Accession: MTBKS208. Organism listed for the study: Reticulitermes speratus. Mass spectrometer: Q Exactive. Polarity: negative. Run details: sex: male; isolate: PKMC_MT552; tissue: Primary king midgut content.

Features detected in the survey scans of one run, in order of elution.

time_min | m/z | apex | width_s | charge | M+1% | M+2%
34.39 | 507.8012 | 1.6e4 | 84 | - | - | -
34.42 | 778.5610 | 3.1e4 | 14 | 1 | 49 | -
34.42 | 521.2138 | 1.7e4 | 77 | - | - | -
34.42 | 434.8930 | 1.6e4 | 30 | - | - | -
34.46 | 315.9650 | 1.6e4 | 142 | - | - | -
34.50 | 612.5208 | 4.2e4 | 17 | 1 | 45 | -
34.50 | 788.5899 | 2.6e4 | 11 | - | - | -
34.50 | 368.8894 | 1.5e4 | 42 | - | - | -
34.50 | 424.8682 | 1.5e4 | 38 | - | - | -
34.50 | 451.8670 | 1.5e4 | 64 | - | - | -
34.53 | 346.9946 | 2.9e4 | 52 | - | - | -
34.55 | 555.7982 | 1.6e4 | 37 | - | - | -
34.55 | 492.8054 | 1.5e4 | 37 | - | - | -
34.58 | 764.5684 | 3.4e4 | 11 | - | - | -
34.58 | 300.9022 | 1.9e4 | 35 | - | - | -
34.58 | 495.8437 | 1.5e4 | 55 | - | - | -
34.61 | 843.5855 | 1.6e4 | 13 | - | - | -
34.64 | 479.3715 | 2.2e4 | 11 | - | - | -
34.64 | 931.5526 | 2.0e4 | 12 | 1 | 77 | -
34.64 | 717.5558 | 1.8e4 | 13 | - | - | -
34.67 | 755.5418 | 3.9e4 | 7 | - | - | -
34.67 | 754.5407 | 3.8e4 | 10 | - | - | -
34.67 | 878.5074 | 2.8e4 | 13 | - | - | -
34.67 | 571.3442 | 2.7e4 | 7 | - | - | -
34.67 | 1018.4962 | 2.5e4 | 12 | - | - | -
34.67 | 940.5510 | 2.3e4 | 13 | - | - | -
34.67 | 1002.5191 | 2.2e4 | 18 | - | - | -
34.67 | 856.5422 | 2.1e4 | 16 | - | - | -
34.67 | 521.8097 | 1.9e4 | 59 | - | - | -
34.70 | 480.8520 | 1.5e4 | 62 | - | - | -
34.74 | 950.5066 | 2.9e4 | 12 | - | - | -
34.74 | 488.8093 | 2.3e4 | 14 | - | - | -
34.74 | 490.8094 | 1.8e4 | 58 | - | - | -
34.74 | 601.7943 | 1.6e4 | 41 | - | - | -
34.74 | 267.8481 | 1.5e4 | 110 | - | - | -
34.74 | 624.7844 | 1.5e4 | 31 | - | - | -
34.84 | 523.3301 | 3.2e4 | 20 | - | - | -
34.84 | 748.5285 | 2.5e4 | 10 | - | - | -
34.84 | 440.7915 | 1.5e4 | 18 | - | - | -
34.90 | 764.5677 | 3.2e4 | 11 | - | - | -
